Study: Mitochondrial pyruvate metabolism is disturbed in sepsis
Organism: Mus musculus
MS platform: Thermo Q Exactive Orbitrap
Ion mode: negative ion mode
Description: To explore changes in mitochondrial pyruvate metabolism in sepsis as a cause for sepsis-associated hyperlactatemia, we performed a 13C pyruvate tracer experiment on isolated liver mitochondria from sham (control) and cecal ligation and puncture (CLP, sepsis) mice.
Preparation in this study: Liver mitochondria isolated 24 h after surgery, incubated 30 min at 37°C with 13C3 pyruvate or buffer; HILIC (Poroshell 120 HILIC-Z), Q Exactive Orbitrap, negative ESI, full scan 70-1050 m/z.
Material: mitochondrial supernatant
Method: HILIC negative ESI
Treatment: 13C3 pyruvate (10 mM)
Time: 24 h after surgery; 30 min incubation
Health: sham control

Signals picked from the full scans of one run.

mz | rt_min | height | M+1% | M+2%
318.154 | 13.24 | 3.3e5 | - | -
150.056 | 13.28 | 1.2e6 | - | -
115.040 | 13.29 | 6.8e6 | - | -
401.116 | 13.34 | 7.3e5 | - | -
103.004 | 13.35 | 3.4e6 | - | -
139.040 | 13.35 | 4.3e5 | - | -
155.002 | 13.38 | 8.6e6 | - | -
126.020 | 13.38 | 1.1e6 | - | -
379.134 | 13.42 | 3.9e6 | 14 | -
232.978 | 13.42 | 8.6e5 | - | -
147.030 | 13.48 | 3.1e6 | - | -
212.910 | 13.48 | 8.2e5 | - | -
230.139 | 13.48 | 4.3e5 | - | -
226.108 | 13.49 | 1.4e6 | - | -
155.002 | 13.51 | 8.4e6 | - | -
139.040 | 13.51 | 3.6e5 | - | -
228.196 | 13.53 | 7.7e5 | - | -
139.040 | 13.56 | 4.0e5 | - | -
172.958 | 13.57 | 5.4e6 | - | -
147.030 | 13.57 | 5.0e6 | - | -
182.082 | 13.57 | 1.2e6 | - | -
154.947 | 13.57 | 1.1e6 | - | -
173.957 | 13.57 | 5.6e5 | - | -
240.087 | 13.61 | 4.1e5 | - | -
199.022 | 13.62 | 3.3e5 | - | -
164.072 | 13.65 | 4.2e5 | - | -
251.055 | 13.66 | 6.2e5 | - | -
210.113 | 13.67 | 7.8e5 | - | -
174.955 | 13.67 | 3.7e5 | - | -
143.071 | 13.69 | 5.0e6 | 8 | -
274.165 | 13.71 | 1.1e6 | - | -
191.092 | 13.72 | 1.4e6 | - | -
271.202 | 13.73 | 4.9e5 | - | -
139.040 | 13.77 | 3.4e5 | - | -
186.973 | 13.79 | 1.3e6 | - | -
214.108 | 13.79 | 8.8e5 | - | -
179.035 | 13.82 | 5.2e5 | - | -
270.097 | 13.83 | 4.9e5 | - | -
161.082 | 13.84 | 1.6e6 | - | -
139.040 | 13.88 | 3.3e5 | - | -
223.084 | 13.91 | 4.1e5 | - | -
87.046 | 13.92 | 3.8e5 | - | -
199.007 | 13.92 | 3.8e5 | - | -
155.002 | 13.94 | 7.7e6 | - | -
85.066 | 13.94 | 4.8e5 | - | -
240.124 | 13.95 | 7.0e5 | - | -
312.144 | 13.96 | 4.5e5 | - | -
130.023 | 13.96 | 3.1e5 | - | -
252.123 | 13.97 | 8.5e5 | - | -
183.066 | 13.98 | 3.1e5 | - | -
130.944 | 13.99 | 1.0e7 | 1 | -
158.082 | 13.99 | 3.6e6 | - | -
134.018 | 13.99 | 1.9e6 | - | -
166.051 | 13.99 | 5.7e5 | - | -
197.043 | 14.00 | 3.8e6 | - | -
210.040 | 14.02 | 4.8e5 | - | -
279.045 | 14.02 | 3.1e5 | - | -
215.017 | 14.04 | 3.1e5 | - | -
115.004 | 14.05 | 3.1e6 | - | -
115.038 | 14.05 | 5.1e5 | - | -
138.092 | 14.08 | 3.2e5 | - | -
253.068 | 14.09 | 4.3e5 | - | -
342.246 | 14.10 | 3.4e5 | - | -
149.034 | 14.11 | 3.1e5 | - | -
211.028 | 14.13 | 3.3e5 | - | -
133.017 | 14.13 | 3.0e5 | - | -
145.014 | 14.14 | 8.9e6 | - | -
215.184 | 14.14 | 9.7e5 | - | -
129.019 | 14.15 | 6.3e6 | - | -
254.103 | 14.15 | 3.0e6 | 13 | -
341.242 | 14.15 | 1.5e6 | - | -
135.018 | 14.15 | 4.8e5 | - | -
206.118 | 14.16 | 4.0e5 | - | -
263.212 | 14.16 | 3.6e5 | - | -
132.038 | 14.21 | 3.5e5 | - | -
272.149 | 14.21 | 3.4e5 | - | -
129.092 | 14.24 | 1.2e6 | - | -
163.025 | 14.25 | 3.2e5 | - | -
131.035 | 14.26 | 6.6e6 | - | -
182.118 | 14.27 | 6.5e5 | - | -
286.165 | 14.27 | 8.5e5 | - | -
225.113 | 14.28 | 3.4e5 | - | -
155.071 | 14.32 | 6.2e6 | - | -
98.956 | 14.32 | 3.2e5 | - | -
96.960 | 14.33 | 7.0e6 | - | -
188.056 | 14.34 | 4.3e6 | 7 | -
270.134 | 14.35 | 7.7e5 | - | -
96.960 | 14.36 | 7.5e6 | - | -
149.009 | 14.36 | 5.6e5 | - | -
161.045 | 14.37 | 4.1e6 | 7 | -
260.149 | 14.37 | 6.4e5 | - | -
216.909 | 14.37 | 3.7e5 | - | -
130.087 | 14.39 | 7.1e5 | - | -
172.134 | 14.39 | 3.9e5 | - | -
227.936 | 14.41 | 3.0e5 | - | -
264.962 | 14.42 | 3.7e5 | - | -
166.996 | 14.43 | 2.9e6 | 6 | -
244.939 | 14.44 | 8.9e5 | - | -
200.949 | 14.44 | 3.5e5 | - | -
118.999 | 14.45 | 7.6e5 | - | -
248.998 | 14.45 | 3.5e5 | - | -
155.035 | 14.47 | 4.1e5 | - | -
243.050 | 14.48 | 4.2e5 | - | -
242.176 | 14.49 | 5.9e5 | - | -
227.017 | 14.49 | 4.4e5 | - | -
299.920 | 14.51 | 4.5e5 | - | -
201.077 | 14.53 | 1.0e6 | - | -
174.085 | 14.54 | 5.0e5 | - | -
254.139 | 14.54 | 4.4e5 | - | -
276.964 | 14.54 | 3.5e5 | - | -
147.030 | 14.57 | 3.3e6 | - | -
197.006 | 14.57 | 3.0e5 | - | -
131.071 | 14.64 | 1.4e6 | - | -
124.040 | 14.64 | 7.1e5 | - | -
214.181 | 14.65 | 7.4e6 | - | -
141.056 | 14.65 | 2.7e6 | - | -
191.020 | 14.65 | 5.8e5 | - | -
236.129 | 14.67 | 3.3e5 | - | -
173.009 | 14.68 | 5.3e5 | - | -
178.963 | 14.68 | 3.1e5 | - | -
216.087 | 14.69 | 3.3e5 | - | -
145.051 | 14.75 | 4.2e6 | - | -
226.144 | 14.75 | 3.7e6 | 13 | -
159.066 | 14.75 | 2.3e6 | 8 | -
113.061 | 14.75 | 1.4e6 | - | -
156.067 | 14.75 | 1.2e6 | - | -
188.913 | 14.76 | 4.0e5 | - | -
292.103 | 14.77 | 3.4e5 | - | -
203.112 | 14.78 | 3.0e6 | 4 | -
284.110 | 14.81 | 6.0e5 | - | -
171.910 | 14.81 | 4.0e5 | - | -
173.082 | 14.81 | 5.5e6 | - | -
147.030 | 14.81 | 2.3e6 | - | -
153.056 | 14.81 | 1.4e6 | - | -
99.006 | 14.81 | 6.3e5 | - | -
141.019 | 14.82 | 3.1e6 | - | -
145.051 | 14.84 | 4.6e6 | - | -
146.054 | 14.87 | 3.3e5 | - | -
442.047 | 14.87 | 3.2e5 | - | -
440.049 | 14.88 | 7.4e5 | - | -
170.991 | 14.89 | 8.8e5 | - | -
71.014 | 14.90 | 8.8e5 | - | -
142.022 | 14.90 | 3.7e5 | - | -
181.045 | 14.91 | 1.7e6 | - | -
200.129 | 14.92 | 2.0e6 | - | -
97.029 | 14.94 | 2.4e6 | - | -
171.030 | 14.94 | 3.2e5 | - | -
141.019 | 14.96 | 4.2e6 | - | -
237.074 | 14.96 | 4.6e5 | - | -
147.030 | 14.97 | 2.1e6 | - | -
170.910 | 14.97 | 3.1e5 | - | -
224.056 | 14.99 | 3.3e6 | - | -
156.075 | 15.00 | 1.4e6 | - | -
113.022 | 15.01 | 1.3e6 | 10 | -
111.082 | 15.03 | 9.7e6 | - | -
147.030 | 15.03 | 2.1e6 | 6 | -
205.035 | 15.03 | 2.0e6 | 8 | -
225.059 | 15.03 | 3.5e5 | - | -
112.085 | 15.07 | 7.8e5 | - | -
209.137 | 15.07 | 4.0e5 | - | -
250.108 | 15.07 | 4.0e5 | - | -
158.893 | 15.08 | 3.5e5 | - | -
240.124 | 15.09 | 7.4e5 | - | -
244.118 | 15.09 | 3.6e5 | - | -
167.035 | 15.10 | 4.4e5 | - | -
155.002 | 15.11 | 7.5e6 | - | -
177.040 | 15.11 | 1.2e6 | - | -
176.909 | 15.11 | 5.4e5 | - | -
147.030 | 15.13 | 1.8e6 | - | -
257.102 | 15.13 | 4.3e5 | - | -
185.009 | 15.14 | 8.1e5 | - | -
227.090 | 15.14 | 3.8e5 | - | -
141.019 | 15.16 | 2.8e6 | - | -
180.066 | 15.17 | 6.0e5 | - | -
119.025 | 15.17 | 3.1e5 | - | -
144.045 | 15.22 | 3.7e5 | - | -
208.134 | 15.23 | 3.0e6 | - | -
140.035 | 15.26 | 7.0e5 | - | -
229.127 | 15.27 | 3.5e5 | - | -
300.180 | 15.28 | 1.2e6 | 20 | -
147.030 | 15.30 | 1.5e6 | - | -
240.160 | 15.30 | 8.2e5 | - | -
284.149 | 15.30 | 3.5e5 | - | -
110.976 | 15.34 | 4.5e5 | - | -
186.113 | 15.36 | 1.7e6 | - | -
147.030 | 15.36 | 1.4e6 | - | -
185.082 | 15.36 | 7.8e5 | - | -
200.093 | 15.37 | 3.4e6 | 10 | -
244.155 | 15.39 | 6.8e5 | - | -
170.119 | 15.41 | 2.7e6 | - | -
165.019 | 15.41 | 5.0e5 | - | -
182.988 | 15.42 | 3.9e5 | - | -
136.077 | 15.48 | 7.3e5 | - | -
125.061 | 15.49 | 3.1e6 | - | -
228.123 | 15.49 | 2.6e6 | - | -
272.113 | 15.49 | 1.8e6 | 14 | -
127.076 | 15.53 | 1.9e6 | - | -
219.050 | 15.56 | 5.8e5 | - | -
147.030 | 15.59 | 1.3e6 | - | -
143.035 | 15.65 | 8.8e6 | 7 | -
99.045 | 15.65 | 1.9e6 | - | -
280.158 | 15.68 | 1.0e6 | - | -
155.002 | 15.69 | 5.6e6 | - | -
239.079 | 15.69 | 3.5e5 | - | -
273.181 | 15.69 | 3.8e5 | - | -
269.121 | 15.71 | 3.9e6 | 5 | -
121.029 | 15.77 | 3.7e6 | 8 | -
286.238 | 15.78 | 7.0e5 | - | -
226.072 | 15.79 | 2.4e6 | - | -
173.009 | 15.89 | 3.2e6 | - | -
147.030 | 15.89 | 1.1e6 | - | -
99.082 | 15.89 | 8.3e5 | - | -
161.009 | 15.89 | 3.8e5 | - | -
100.934 | 15.90 | 7.4e6 | - | -
101.061 | 15.94 | 7.7e5 | - | -
100.934 | 16.01 | 7.7e6 | - | -
254.103 | 16.01 | 3.9e5 | - | -
147.030 | 16.01 | 1.1e6 | - | -
100.934 | 16.12 | 7.5e6 | - | -
131.071 | 16.17 | 2.0e6 | 6 | -
173.101 | 16.19 | 7.1e5 | - | -
159.103 | 16.20 | 9.0e6 | - | -
100.934 | 16.21 | 7.7e6 | - | -
128.108 | 16.26 | 3.3e5 | - | -
172.098 | 16.29 | 8.4e6 | - | -
100.934 | 16.31 | 7.5e6 | - | -
147.030 | 16.32 | 1.0e6 | - | -
100.934 | 16.35 | 7.1e6 | - | -
116.921 | 16.36 | 3.4e6 | - | -
246.980 | 16.37 | 3.1e5 | - | -
100.934 | 16.38 | 7.6e6 | - | -
100.934 | 16.48 | 7.3e6 | - | -
175.061 | 16.51 | 9.4e6 | 7 | -
270.134 | 16.51 | 2.7e6 | 15 | -
198.113 | 16.51 | 1.7e6 | - | -
147.030 | 16.51 | 1.2e6 | - | -
300.107 | 16.51 | 5.3e5 | - | -
151.040 | 16.52 | 6.5e5 | - | -
239.089 | 16.53 | 5.8e5 | - | -
271.202 | 16.53 | 4.0e5 | - | -
369.274 | 16.55 | 5.3e5 | 25 | -
237.074 | 16.56 | 3.1e5 | - | -
159.030 | 16.58 | 5.7e6 | - | -
191.019 | 16.58 | 4.1e6 | - | -
175.061 | 16.59 | 7.3e6 | - | -
288.180 | 16.60 | 3.4e6 | 16 | -
352.156 | 16.60 | 2.5e6 | - | -
159.030 | 16.65 | 8.0e6 | - | -
191.019 | 16.65 | 5.3e6 | 7 | -
260.105 | 16.65 | 4.4e5 | 24 | -
111.082 | 16.66 | 5.7e6 | 8 | -
224.129 | 16.66 | 3.4e6 | 13 | -
241.105 | 16.73 | 7.1e5 | - | -
353.160 | 16.73 | 3.6e5 | - | -
100.934 | 16.74 | 7.4e6 | - | -
125.024 | 16.75 | 8.6e5 | - | -
147.030 | 16.78 | 1.0e6 | - | -
258.134 | 16.79 | 2.0e6 | 14 | -
160.033 | 16.80 | 6.4e5 | - | -
159.030 | 16.85 | 9.3e6 | - | -
97.029 | 16.86 | 9.9e5 | - | -
100.934 | 16.87 | 7.4e6 | - | -
147.030 | 16.89 | 9.7e5 | - | -
100.934 | 16.99 | 7.7e6 | - | -
225.061 | 16.99 | 3.7e5 | - | -
165.041 | 17.03 | 7.8e5 | - | -
284.113 | 17.10 | 9.2e5 | - | -
100.934 | 17.20 | 7.7e6 | - | -
144.067 | 17.25 | 6.4e6 | 7 | -
226.069 | 17.25 | 7.9e5 | - | -
129.056 | 17.26 | 1.0e7 | - | -
159.103 | 17.28 | 9.0e6 | - | -
147.030 | 17.28 | 1.0e6 | - | -
129.056 | 17.29 | 1.0e7 | - | -
100.934 | 17.32 | 7.8e6 | - | -
286.238 | 17.32 | 4.1e5 | - | -
145.087 | 17.39 | 9.5e6 | - | -
170.082 | 17.39 | 9.2e6 | - | -
129.056 | 17.39 | 8.3e6 | - | -
286.128 | 17.41 | 1.2e6 | - | -
147.030 | 17.46 | 9.5e5 | - | -
171.086 | 17.49 | 7.2e5 | - | -
147.030 | 17.52 | 8.7e5 | - | -
146.090 | 17.53 | 8.3e5 | - | -
282.097 | 17.56 | 8.4e5 | - | -
145.087 | 17.61 | 9.8e6 | - | -
175.097 | 17.67 | 6.7e6 | - | -
274.165 | 17.68 | 1.2e6 | 16 | -
147.030 | 17.71 | 9.5e5 | - | -
165.019 | 17.72 | 2.0e6 | 9 | -
187.097 | 17.73 | 4.4e6 | - | -
236.092 | 17.75 | 5.2e5 | - | -
159.066 | 17.76 | 1.4e6 | - | -
143.108 | 17.77 | 3.5e6 | - | -
167.035 | 17.77 | 1.2e6 | - | -
286.165 | 17.78 | 2.3e6 | 15 | -
176.101 | 17.78 | 5.7e5 | - | -
147.030 | 17.79 | 9.5e5 | - | -
188.101 | 17.79 | 4.5e5 | - | -
238.071 | 17.80 | 4.0e5 | - | -
138.092 | 17.83 | 3.3e5 | - | -
303.191 | 17.85 | 4.3e5 | - | -
157.051 | 17.91 | 1.6e6 | 8 | -
128.108 | 17.97 | 7.8e5 | - | -
147.030 | 17.98 | 9.7e5 | - | -
147.030 | 18.01 | 1.0e6 | - | -
205.035 | 18.01 | 4.0e5 | - | -
147.030 | 18.06 | 1.0e6 | - | -
243.123 | 18.06 | 4.1e5 | - | -
147.030 | 18.15 | 1.0e6 | - | -
147.030 | 18.34 | 1.1e6 | - | -
243.171 | 18.34 | 3.6e5 | - | -
137.024 | 18.37 | 1.2e6 | - | -
195.150 | 18.37 | 5.7e5 | - | -
143.071 | 18.38 | 2.9e6 | - | -
147.030 | 18.55 | 1.1e6 | - | -
228.087 | 18.55 | 5.4e5 | - | -
219.087 | 18.55 | 4.0e5 | - | -
155.002 | 18.64 | 5.7e6 | - | -
154.051 | 18.64 | 1.1e6 | - | -
230.139 | 18.68 | 7.6e5 | - | -
187.117 | 18.68 | 4.5e5 | - | -
147.030 | 18.69 | 1.1e6 | - | -
231.087 | 18.69 | 4.4e5 | - | -
181.009 | 18.70 | 4.6e5 | - | -
368.152 | 18.78 | 4.0e5 | - | -
155.002 | 18.81 | 5.7e6 | - | -
186.113 | 18.81 | 4.5e6 | - | -
147.030 | 18.81 | 1.3e6 | - | -
282.170 | 18.81 | 3.6e5 | - | -
169.012 | 18.85 | 3.3e5 | - | -
147.030 | 18.91 | 1.1e6 | - | -
212.092 | 18.94 | 1.1e6 | - | -
147.030 | 18.97 | 1.1e6 | - | -
260.186 | 18.97 | 3.8e5 | - | -
178.087 | 18.97 | 1.4e6 | 11 | -
155.002 | 18.98 | 5.7e6 | - | -
225.160 | 19.02 | 4.4e5 | - | -
147.030 | 19.03 | 1.1e6 | - | -
273.181 | 19.06 | 3.5e5 | - | -
296.185 | 19.08 | 5.8e5 | - | -
147.030 | 19.29 | 1.2e6 | - | -
239.089 | 19.34 | 3.6e5 | - | -
147.030 | 19.37 | 1.2e6 | - | -
285.181 | 19.37 | 6.0e5 | - | -
99.082 | 19.38 | 1.3e6 | - | -
260.149 | 19.38 | 1.2e6 | - | -
171.066 | 19.40 | 4.9e6 | 9 | -
169.062 | 19.41 | 9.2e5 | - | -
240.087 | 19.45 | 6.8e5 | - | -
163.040 | 19.45 | 6.8e5 | - | -
147.030 | 19.46 | 1.1e6 | - | -
282.133 | 19.47 | 6.5e5 | - | -
239.139 | 19.48 | 1.3e6 | - | -
155.002 | 19.51 | 5.2e6 | - | -
147.030 | 19.51 | 1.1e6 | - | -
173.101 | 19.53 | 4.3e5 | - | -
172.098 | 19.56 | 5.0e6 | - | -
221.139 | 19.58 | 3.4e5 | - | -
141.019 | 19.59 | 4.3e5 | - | -
353.160 | 19.62 | 3.2e5 | - | -
286.238 | 19.63 | 8.6e5 | - | -
203.128 | 19.64 | 5.9e5 | - | -
199.097 | 19.66 | 5.0e5 | - | -
187.097 | 19.68 | 5.8e6 | 9 | -
147.030 | 19.68 | 1.2e6 | - | -
135.045 | 19.78 | 5.4e6 | 10 | -
147.030 | 19.78 | 1.3e6 | - | -
195.100 | 19.78 | 7.4e5 | - | -
222.149 | 19.78 | 6.1e5 | - | -
141.019 | 19.81 | 4.8e5 | - | -
97.066 | 19.81 | 4.1e5 | - | -
250.108 | 19.88 | 4.5e6 | 14 | -
185.129 | 19.89 | 4.1e5 | - | -
172.106 | 19.90 | 4.1e5 | - | -
141.019 | 19.92 | 4.7e5 | - | -
252.087 | 19.94 | 4.9e5 | - | -
171.103 | 19.95 | 4.5e6 | - | -
300.217 | 19.97 | 4.3e5 | - | -
187.117 | 20.02 | 4.0e5 | - | -
100.077 | 20.05 | 4.9e5 | - | -
147.030 | 20.07 | 1.2e6 | - | -
214.108 | 20.10 | 2.9e6 | - | -
169.087 | 20.13 | 1.5e6 | 9 | -
147.030 | 20.14 | 1.2e6 | - | -
147.041 | 20.15 | 1.3e6 | - | -
125.097 | 20.17 | 9.4e5 | - | -
215.111 | 20.17 | 3.1e5 | - | -
154.124 | 20.21 | 1.1e6 | - | -
256.227 | 20.23 | 9.1e5 | - | -
399.321 | 20.24 | 3.2e5 | - | -
246.170 | 20.34 | 3.2e5 | - | -
353.160 | 20.34 | 3.2e5 | - | -
224.165 | 20.35 | 3.6e5 | - | -
290.196 | 20.37 | 3.4e5 | - | -
200.129 | 20.39 | 4.7e6 | - | -
189.077 | 20.39 | 6.6e5 | - | -
201.132 | 20.47 | 5.0e5 | - | -
147.030 | 20.52 | 1.3e6 | - | -
287.196 | 20.53 | 3.5e5 | - | -
